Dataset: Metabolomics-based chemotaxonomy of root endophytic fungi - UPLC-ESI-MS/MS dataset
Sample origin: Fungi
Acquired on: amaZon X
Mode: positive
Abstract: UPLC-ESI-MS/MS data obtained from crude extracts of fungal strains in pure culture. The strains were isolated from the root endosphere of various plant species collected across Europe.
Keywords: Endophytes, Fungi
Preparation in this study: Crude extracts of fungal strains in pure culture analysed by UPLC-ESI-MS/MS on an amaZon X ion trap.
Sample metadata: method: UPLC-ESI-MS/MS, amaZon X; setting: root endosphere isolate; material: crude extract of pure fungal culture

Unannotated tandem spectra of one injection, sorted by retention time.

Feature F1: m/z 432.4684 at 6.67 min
416.1873 3
415.1496 29
414.1751 100
402.1153 4
397.2316 4
396.1712 10
313.1716 6
295.1606 6
277.1543 4
269.1362 3
251.1854 8
170.0530 11

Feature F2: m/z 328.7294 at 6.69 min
312.2014 9
311.1678 85
310.2493 100
309.1933 14
293.1762 38
292.2865 37
280.3356 8
273.1237 13
247.1314 15
237.1008 12
201.1584 11
187.1442 13
147.1544 10
145.0983 8

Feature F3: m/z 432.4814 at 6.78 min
415.1765 33
414.1827 100
413.0957 3
397.1468 5
396.1945 11
386.0872 4
385.0121 3
378.1472 4
369.2463 3
368.2134 5
277.1631 5
269.1935 4
251.1871 4
170.0373 9

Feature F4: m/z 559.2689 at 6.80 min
542.9854 28
542.0293 25
541.0021 52
539.9984 9
532.9911 9
531.9955 32
530.9926 100
525.0900 6
517.0388 7
516.0844 6
515.0361 24
514.0652 10
513.0726 7
497.0566 10

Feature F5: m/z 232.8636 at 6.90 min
213.1162 100
203.1166 52
189.0829 42
187.1131 15
185.1336 30
175.1008 23
171.0909 16
163.0773 22
161.1093 26
147.0705 22
145.0955 12
135.1003 61
123.1328 22
121.0993 22

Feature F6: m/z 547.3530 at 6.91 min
530.9741 96
530.0547 34
529.0394 100
528.0993 15
513.0193 10
504.0234 11
503.0674 33
502.0874 15
487.0220 13
486.0198 14
485.0736 40
459.0806 25
458.0872 10
457.0609 32

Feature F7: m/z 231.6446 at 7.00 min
214.1162 19
213.1028 84
203.1416 100
189.0941 57
187.1170 20
185.0780 42
175.1477 84
171.1339 26
161.0986 33
159.1444 24
136.0795 21
135.0780 50
133.1186 21
119.1432 21

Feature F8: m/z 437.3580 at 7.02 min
421.1390 6
420.0785 30
419.0741 100
418.1155 3
401.1076 3
396.0397 16
395.0610 60
378.0703 9
377.0881 35
359.0700 5
327.0880 8
299.0565 5
273.0544 7
165.0803 7

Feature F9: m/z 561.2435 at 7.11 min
545.0226 11
543.9915 25
542.9879 100
526.0354 24
525.0007 89
517.0209 22
516.0137 26
515.0005 95
501.0132 29
499.0494 17
497.0213 43
489.0673 16
341.9946 14
340.9749 38

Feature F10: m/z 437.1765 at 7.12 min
420.0780 37
419.0664 100
418.0215 7
396.0388 8
395.0734 63
394.1263 64
391.2153 9
381.9579 14
377.0601 23
375.1625 7
336.1168 19
335.1224 60
279.1599 9
192.0056 13

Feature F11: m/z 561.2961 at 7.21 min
544.9811 20
543.9790 38
543.0084 97
525.9821 33
524.9976 87
518.0411 8
517.0403 29
516.0315 29
515.0421 100
501.0063 24
499.0078 18
498.0367 12
497.0288 37
341.0015 43

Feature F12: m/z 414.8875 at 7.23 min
398.1527 45
397.1406 25
396.1734 100
384.1619 13
380.2049 16
378.2003 19
370.1736 20
313.1684 38
301.0989 19
295.1304 27
277.1243 11
269.1711 12
267.1395 22
251.1939 14

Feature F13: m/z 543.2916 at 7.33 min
526.0305 7
524.9734 23
516.0109 13
515.0139 38
497.0443 5
300.0439 16
299.0224 82
298.0865 6
296.9847 22
246.0273 12
245.0268 100
204.0377 4
203.0024 26
175.0799 21

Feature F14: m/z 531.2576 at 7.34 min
513.9958 6
512.9874 8
495.0168 3
485.9861 4
485.0364 10
469.1178 4
463.0082 3
445.0094 16
273.9810 8
272.9965 34
260.0337 15
259.0026 100
245.1034 3
217.0458 14

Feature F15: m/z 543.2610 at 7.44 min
526.9716 11
525.9498 11
524.9758 36
523.9869 19
516.0468 15
515.0286 39
497.0725 5
300.0484 14
299.0031 84
296.9836 21
246.0288 10
245.0283 100
203.0039 23
175.0634 17

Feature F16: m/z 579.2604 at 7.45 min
560.9629 22
542.9896 25
524.9376 14
514.9899 20
499.0245 29
498.0323 37
497.0352 100
481.0077 24
354.9799 23
311.0058 23
259.0070 44
231.0032 12
219.0087 52
191.0287 16

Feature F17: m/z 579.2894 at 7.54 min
562.0394 24
561.0033 100
560.0051 35
543.9594 25
542.9930 59
533.0258 50
525.0106 29
515.0220 32
498.9956 43
498.0220 45
496.9991 86
481.0180 29
259.0223 54
219.0356 36

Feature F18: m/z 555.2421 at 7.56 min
529.0197 4
527.9794 29
527.0012 100
513.0118 7
512.0560 6
511.0079 11
483.0201 11
470.0172 5
469.0314 22
451.9576 5
450.9534 12
440.9950 7
438.0594 4
437.0009 16

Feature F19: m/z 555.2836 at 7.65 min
539.9202 6
539.0268 8
538.0605 9
537.0479 13
536.0200 13
529.0582 9
528.0060 37
527.0202 100
513.0027 12
511.0128 21
483.0209 17
469.0376 16
451.0246 11
437.0095 11

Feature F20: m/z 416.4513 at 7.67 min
399.1498 28
398.1794 100
397.1559 7
381.1842 7
380.1708 19
372.1551 21
370.2105 19
354.1427 11
279.2535 5
237.2084 5
229.2253 8
225.1352 5
217.1557 9
199.1333 6

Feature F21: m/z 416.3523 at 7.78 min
399.1877 30
398.1954 100
385.1987 9
381.2437 5
380.1760 10
370.1375 5
297.1561 8
279.1741 14
272.2219 11
271.1707 54
253.1513 11
251.2036 4
229.1970 8
213.1572 6

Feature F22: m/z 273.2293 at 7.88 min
258.0786 70
257.8661 60
255.9907 47
254.9672 100
254.2705 53
248.2718 98
244.8032 76
244.0841 27
240.9856 82
230.9599 20
229.1036 80
227.1098 25
197.0159 80
157.0221 24

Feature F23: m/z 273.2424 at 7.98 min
257.9898 28
255.0337 100
254.2381 32
253.1156 22
243.1521 39
241.9342 29
241.0019 38
231.1476 31
229.9277 25
214.0054 32
212.1079 38
205.0428 27
197.0518 61
185.9907 27

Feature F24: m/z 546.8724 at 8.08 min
530.0353 5
529.0074 22
527.9839 36
527.0361 100
517.0901 3
513.0278 5
503.0394 4
501.0414 5
500.0744 12
499.0721 33
495.0247 4
287.0400 11
273.0806 4
271.0499 4

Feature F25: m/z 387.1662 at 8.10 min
371.9511 23
369.9449 24
369.0638 72
368.2259 68
367.2289 67
350.0915 20
349.1956 29
342.0917 21
341.1917 67
321.1938 19
300.9882 53
275.0207 100
271.1213 16
237.0138 19

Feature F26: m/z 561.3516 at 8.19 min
543.9605 37
543.0074 100
525.9922 15
524.9913 42
514.9890 19
500.0331 18
499.0422 54
497.9954 12
497.0028 68
481.9859 13
481.0162 37
471.0627 13
273.0467 13
244.9845 9

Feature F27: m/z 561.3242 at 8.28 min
545.0687 10
543.9753 34
542.9851 100
525.9884 9
525.0366 25
517.0315 9
515.0347 22
500.0161 14
499.0385 44
498.0035 16
497.0223 44
482.0139 10
481.0042 32
273.0341 11

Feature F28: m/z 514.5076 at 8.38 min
498.0351 35
496.9979 94
496.0236 28
495.0153 53
486.0271 17
484.9994 30
471.1022 48
470.1087 40
469.0352 100
457.0798 11
454.0659 21
453.0449 56
441.0206 15
380.0060 11

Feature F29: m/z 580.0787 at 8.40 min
564.2397 5
563.9962 5
563.1686 41
562.1461 100
561.0821 46
560.1729 16
545.1042 8
535.0096 5
519.0710 5
292.1669 6
291.1307 19
276.0657 5
275.0184 37
274.1562 7

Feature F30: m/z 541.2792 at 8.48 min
526.9451 4
525.9546 10
514.9158 4
513.9955 28
512.9762 85
501.0343 5
500.0014 35
498.9933 100
497.9856 5
490.9762 3
485.9968 9
484.9990 21

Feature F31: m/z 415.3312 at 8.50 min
398.1509 16
397.1115 25
396.1202 17
370.1824 8
296.1073 22
295.1118 100
277.0663 19
271.2012 11
259.0110 8
211.0417 7
133.1085 10
127.0587 8
120.1570 6
119.1215 99

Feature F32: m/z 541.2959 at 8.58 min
525.9227 16
524.9819 37
523.9857 14
523.0165 15
515.0395 7
513.9738 26
512.9794 87
500.9758 7
499.9910 30
498.9743 100
497.9915 11
497.0467 4
486.0054 11
485.0272 22

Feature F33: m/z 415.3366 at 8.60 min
399.0979 13
398.1917 57
397.1657 39
396.1880 41
303.0599 14
297.1758 13
295.0958 66
279.0979 17
277.0579 20
271.1797 23
269.1587 10
133.0666 18
127.0409 14
119.1310 100

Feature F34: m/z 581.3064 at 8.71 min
565.0614 17
564.0160 22
562.9810 67
562.0890 30
545.0875 8
540.9984 22
518.0176 14
501.0494 8
425.2013 14
375.1280 20
305.0899 19
285.0225 8
284.0354 12
283.0395 100

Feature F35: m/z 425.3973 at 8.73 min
409.2896 19
408.2850 27
407.2528 100
406.2370 14
389.2010 17
343.1326 13
337.1983 18
319.1108 15
311.1968 17
309.1795 13
283.1597 24
231.1325 12
189.0982 12
175.2087 19

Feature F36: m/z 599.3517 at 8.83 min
581.9685 10
580.9557 29
564.0211 5
562.9995 17
328.0367 6
327.0445 32
310.0616 16
309.0353 100
283.1404 8
282.1005 4
281.0760 22
273.0046 24
266.0950 4
217.0306 6

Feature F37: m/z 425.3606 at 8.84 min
408.2065 24
407.2315 100
406.2578 58
389.2196 16
381.2374 13
355.2234 13
337.1835 43
325.0925 15
311.2300 14
301.1392 13
283.1427 23
281.1667 14
231.0760 21
175.1780 31

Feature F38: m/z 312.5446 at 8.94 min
295.2751 21
294.2780 100
282.2827 10
276.2534 12
266.2448 4
264.2236 5
250.1934 3

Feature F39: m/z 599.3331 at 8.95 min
583.1273 10
582.0057 19
580.9821 61
580.0099 8
562.9948 15
554.9926 9
553.9886 7
553.0153 21
327.0328 29
310.0547 16
309.0527 100
283.0925 17
281.0573 17
273.0353 19

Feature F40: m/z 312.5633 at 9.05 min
296.3140 9
295.2372 22
294.2774 100
282.2410 8
277.2352 4
276.1901 11
264.2938 5
135.1371 5

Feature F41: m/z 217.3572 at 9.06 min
199.0585 4
197.9913 3
189.2153 23
162.1154 4
161.0367 9
147.1301 11
137.0901 18
123.1193 100
119.0860 8
117.1153 6
112.0842 6
111.1255 13
109.0826 5

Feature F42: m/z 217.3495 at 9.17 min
199.9455 8
199.1027 24
189.1586 26
177.0532 8
175.0567 14
174.8715 9
172.9349 11
171.0511 7
161.0739 15
159.0988 22
147.1554 11
137.0891 35
132.8969 9
123.0930 100

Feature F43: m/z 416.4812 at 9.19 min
399.1672 31
398.2113 100
397.1844 10
385.1343 8
380.1583 5
370.2158 6
297.1520 11
279.1481 7
271.1888 13
253.1954 8
251.1321 5
229.1983 5
170.0424 11
119.1578 11

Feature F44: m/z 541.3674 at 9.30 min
525.9493 7
524.9779 100
524.0137 48
523.0099 70
514.9928 8
513.9890 16
512.9853 34
507.0284 39
501.0187 6
500.0544 15
498.9994 36
497.0251 16
485.0322 9
469.0465 8

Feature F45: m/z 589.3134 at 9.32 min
573.1210 8
571.9858 31
571.0277 100
570.0582 7
569.8040 4
561.0726 5
558.0253 7
556.9814 26
537.9735 4
530.1347 4
529.0876 4
527.2008 5
287.0585 4
283.0018 4

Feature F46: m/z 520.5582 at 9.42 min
504.1418 6
503.2595 35
502.2621 100
185.0560 7
184.0596 96

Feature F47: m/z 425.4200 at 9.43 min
408.2502 7
407.2729 22
390.2461 25
389.2650 100
319.1785 25
305.2181 10
301.1813 7
294.1661 9
293.1781 61
277.1818 10
275.1667 8
251.1961 17
225.1021 7
211.1165 26

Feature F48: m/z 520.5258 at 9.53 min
503.9962 3
503.0766 20
502.2098 55
501.1222 100
476.1020 7
475.1844 16
273.1061 3
229.1451 8
184.0564 38

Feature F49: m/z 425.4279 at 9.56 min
408.2320 4
407.2474 19
406.2680 100
405.3074 26
388.2449 5
306.2189 5
264.1910 9
263.2032 9
172.0758 4
171.1010 7

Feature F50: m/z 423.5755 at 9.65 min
407.2577 7
406.2446 29
405.2213 100
387.2563 7
305.1793 5
289.1729 4
263.2076 15
255.1177 3
247.1480 5
171.1212 10

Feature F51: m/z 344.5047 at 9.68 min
327.1146 4
326.3298 15
325.3573 19
324.3263 38
301.2490 16
300.2971 83
298.3459 7
297.3216 8
295.1063 4
282.2607 6
244.9501 16
240.2002 5
120.1368 100
103.1229 4

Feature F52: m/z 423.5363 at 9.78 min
407.2565 15
406.2088 29
405.2315 100
404.2080 14
389.2737 13
378.1413 12
377.2323 11
376.1158 32
325.1834 9
323.1952 12
279.1833 12
263.1386 9
262.0003 9
171.0685 11

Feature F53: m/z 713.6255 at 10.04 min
697.1860 36
696.9535 23
695.9352 100
695.3329 36
695.0359 60
694.1839 59
693.3983 23
648.1016 23
480.1870 24
465.2774 22
463.1208 29
399.1414 34
315.2782 23
314.2667 80

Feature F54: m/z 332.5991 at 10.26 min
313.2348 12
241.2809 14
240.2420 100

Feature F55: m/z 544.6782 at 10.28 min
529.3619 29
526.2928 39
526.0665 22
524.9872 83
517.3729 31
516.3597 71
514.2869 41
501.3103 18
498.3176 23
226.0714 42
217.1089 100
189.0606 36
183.0760 19
161.1786 26

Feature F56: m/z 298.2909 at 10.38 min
296.1953 79
279.0878 51
269.2093 52
268.3031 100
254.8618 5
124.9923 23
113.0218 43

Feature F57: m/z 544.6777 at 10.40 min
529.2780 12
527.0380 37
526.3369 20
526.0137 41
524.9968 100
518.1284 20
517.3651 11
516.3772 28
485.1648 11
377.2975 13
244.1101 11
226.1319 15
217.0781 39
161.0878 13

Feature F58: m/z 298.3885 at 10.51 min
296.2433 58
281.1991 44
280.2392 21
279.2476 100
278.2362 13
274.7405 11
270.2719 13
262.2092 10
261.2719 14
261.0861 15
239.1468 10
227.0355 24
133.0842 11
111.1172 20

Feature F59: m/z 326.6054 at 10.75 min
310.3542 9
308.2993 3
297.2703 12
296.3132 51
187.2235 18
186.1888 100
184.1847 4

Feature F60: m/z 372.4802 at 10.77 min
356.3236 4
355.2963 18
354.3538 100
353.2939 13
349.0832 3
337.0843 3
336.1224 4
328.3348 10
296.3367 20
283.2076 4
269.0062 4
228.1238 4
120.0735 12

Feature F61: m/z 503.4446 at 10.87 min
485.2173 8
399.1295 9
385.0956 7
315.0767 12
274.1224 16
273.0928 18
272.0988 67
258.0747 17
257.0637 100
256.1096 7
255.0876 8
253.1045 10
233.1343 7
230.0704 9

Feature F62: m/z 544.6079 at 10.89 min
542.8372 54
542.5404 35
541.8884 100
541.4390 48
540.5821 44
529.2495 91
526.9648 73
526.3303 77
525.1230 39
524.9678 54
522.0421 56
432.9352 51
377.2804 82
272.1638 42

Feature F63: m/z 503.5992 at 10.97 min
485.2697 9
401.0280 7
399.1611 23
371.1699 13
317.1522 10
315.0768 14
274.1262 49
273.1254 27
272.1104 54
258.1293 10
257.0761 100
255.0859 11
244.1426 7
230.0918 7

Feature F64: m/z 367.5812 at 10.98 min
340.4157 7
333.0846 3
296.3526 20
294.2733 7
267.9594 4
267.1782 3
256.2571 4
177.9941 5
177.0380 100

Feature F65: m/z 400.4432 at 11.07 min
383.1618 26
382.2047 100
372.2395 10
357.2122 9
356.1548 29
338.1636 6
332.1396 7
328.1637 3
302.1737 4
257.1034 4
229.1623 9
201.1584 18
197.1021 3
196.0717 11

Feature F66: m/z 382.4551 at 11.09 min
364.2614 33
340.1707 100
339.2383 27
338.1706 80
321.1778 20
315.1732 21
314.1717 43
302.1326 43
296.1675 24
288.2150 20
282.1086 32
281.2056 34
239.1292 44
199.1093 17

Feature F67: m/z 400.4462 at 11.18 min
383.2038 26
382.2228 100
372.2253 14
369.1772 6
357.2061 9
356.1967 34
338.2225 8
332.1830 6
311.3142 14
302.1145 4
229.2205 6
201.2141 20
200.1225 5
196.1100 10

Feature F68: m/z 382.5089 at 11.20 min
365.2506 21
364.3045 100
340.1359 84
339.2000 20
338.1912 62
326.1473 20
321.1558 15
314.1625 35
307.1217 21
302.1678 22
296.1813 26
282.1595 15
240.1767 15
239.2016 27

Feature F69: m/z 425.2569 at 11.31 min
408.3172 48
407.2524 100
406.3486 25
405.2550 57
389.2512 15
382.0730 13
366.1879 7
365.1920 36
337.1782 10
299.0961 9
298.1726 8
283.1461 10
281.1314 20
263.1995 15

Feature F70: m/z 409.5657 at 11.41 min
392.2903 10
391.2440 21
321.1921 35
310.1871 10
309.1492 59
295.2019 18
268.1677 26
267.1406 100
265.1451 13
263.1548 13
251.1698 10
227.1388 12
214.1503 11
213.1212 30

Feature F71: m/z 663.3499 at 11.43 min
646.3906 20
645.3778 12
644.3796 14
608.3035 41
607.2954 100
552.2469 20
551.2627 82
550.2435 42
549.1838 94
543.3066 17
481.2870 21
449.2512 24
337.1462 12
336.1699 35

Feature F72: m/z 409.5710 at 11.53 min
392.2063 15
391.2500 82
390.2550 21
321.1694 35
309.2001 92
307.1519 17
295.1564 26
268.1498 38
267.1651 100
265.1803 26
251.1401 18
227.1377 19
213.1438 37
195.1420 15

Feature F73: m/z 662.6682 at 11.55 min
607.2822 6
551.2495 9
550.2610 36
549.2545 100
450.2105 7
449.2553 25
354.1868 9
337.1595 18
336.1721 55
218.1766 6

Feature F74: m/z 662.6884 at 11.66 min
645.2885 6
643.3541 5
608.2557 7
607.2689 24
551.2385 22
550.2715 48
549.2279 100
450.2344 9
449.2623 26
354.2077 12
338.1978 6
337.0874 9
336.1660 69
218.0771 10

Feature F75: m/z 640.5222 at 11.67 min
624.4276 15
623.2845 15
622.4708 23
622.2362 22
621.5752 17
621.2689 20
612.4068 17
527.2547 43
427.2074 46
420.4735 20
409.1292 16
214.1106 77
197.0726 16
196.1149 100

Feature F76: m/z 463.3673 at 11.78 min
447.3485 29
446.3935 24
445.2494 29
444.1629 24
427.2566 25
419.1389 16
416.4905 18
403.1934 21
340.3379 64
331.1844 21
308.3324 18
296.2575 70
242.0578 16
241.0251 100

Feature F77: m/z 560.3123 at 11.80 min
543.2896 44
542.2495 89
524.2676 14
428.2986 22
427.2612 100
410.1639 15
409.2370 36
401.2818 26
392.3557 13
391.2880 38
383.2543 18
381.2428 16
373.2386 12
239.2427 15

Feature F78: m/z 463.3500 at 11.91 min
447.2719 38
446.4163 60
445.2868 89
444.3043 89
419.1671 66
404.1804 34
402.2547 25
401.1906 46
355.2036 61
296.3131 100
276.1811 29
275.0869 85
274.0975 64
273.0784 27

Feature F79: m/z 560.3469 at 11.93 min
543.3458 60
542.2724 100
541.3701 24
540.3008 35
524.3237 14
515.1959 9
514.1624 10
513.2739 14
427.2965 34
401.2997 11
391.2537 11
381.3514 9
328.2758 25
265.2664 10

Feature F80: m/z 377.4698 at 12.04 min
293.2018 29
253.1686 44
251.1239 30
211.1170 14
199.1097 9
197.1383 45
195.0396 12
185.1717 9
183.0664 15
171.1020 100
160.1389 11
159.1119 80
157.1399 49
142.0643 13

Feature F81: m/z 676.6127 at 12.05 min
565.2361 6
564.2700 36
563.2631 100
550.2106 14
549.2410 43
464.1962 8
463.2428 24
449.2749 11
354.1337 9
351.1567 7
350.1602 27
337.1596 19
336.1451 53
218.1069 6

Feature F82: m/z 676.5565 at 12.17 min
657.3417 7
564.2585 24
563.2748 100
550.2965 13
549.2313 38
463.2164 19
449.2978 10
368.1674 7
354.1613 12
351.2209 6
350.1279 28
337.1548 10
336.1555 65
218.1974 6

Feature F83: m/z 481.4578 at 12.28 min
465.2261 4
464.3029 3
463.1911 6
409.1362 8
407.1957 10
406.2115 3
356.1781 15
355.1852 100
310.1326 3
283.1409 3

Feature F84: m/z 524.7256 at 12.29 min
480.0773 3
479.1725 11
387.0972 8
361.1900 6
360.6680 17
360.1944 38
359.6880 45
359.2227 100
358.2333 7
357.7200 16
331.2568 10
314.2811 22
313.2568 93

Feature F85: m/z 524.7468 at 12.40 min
509.1830 17
506.3209 26
505.2016 16
485.0639 11
484.1940 18
480.2804 17
479.3506 100
469.1131 13
360.1923 14
359.2182 24
329.1789 11
327.1691 58
313.2897 22
283.1072 17

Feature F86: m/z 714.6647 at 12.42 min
697.3570 31
696.5873 15
696.3458 59
695.3511 33
694.5107 13
694.2771 12
669.2952 31
668.3450 100
666.4500 9
641.4202 10
641.1027 9
640.3869 13
474.5131 10
210.1610 14

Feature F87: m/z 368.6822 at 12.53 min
358.7498 30
346.2852 32
345.3668 27
327.0772 38
324.2292 100
323.3052 38
321.9906 37
299.8970 39
296.2255 52
295.8032 58
280.0540 32
261.2095 49
258.2719 29
165.0533 26

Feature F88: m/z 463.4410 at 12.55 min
447.2360 100
446.4643 4
446.2382 6
445.3000 17
444.4927 6
444.1105 8
423.0069 5
419.1148 4
417.2470 5
356.1418 7
355.2049 17
338.1439 6
294.2970 6
218.0650 4

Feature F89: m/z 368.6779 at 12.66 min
351.1962 51
350.3183 56
349.1608 42
327.1385 11
326.1379 14
324.3033 100
323.2593 16
322.3964 17
313.2617 15
296.2482 25
287.2729 11
265.0930 11
243.1283 12
240.0317 13

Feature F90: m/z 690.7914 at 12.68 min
672.2686 11
578.1826 12
577.2566 62
565.2858 9
564.2484 34
563.2413 100
477.3067 13
463.2012 15
351.1968 21
350.1602 69
337.1344 11
336.1584 43
296.3174 22
232.1125 16

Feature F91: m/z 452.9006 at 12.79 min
436.3955 16
435.2923 20
433.2856 26
431.8608 22
413.2025 100
411.1589 50
410.2031 16
380.3615 46
325.1321 23
324.3336 19
311.2362 14
310.3879 14
309.1328 30
296.3680 16
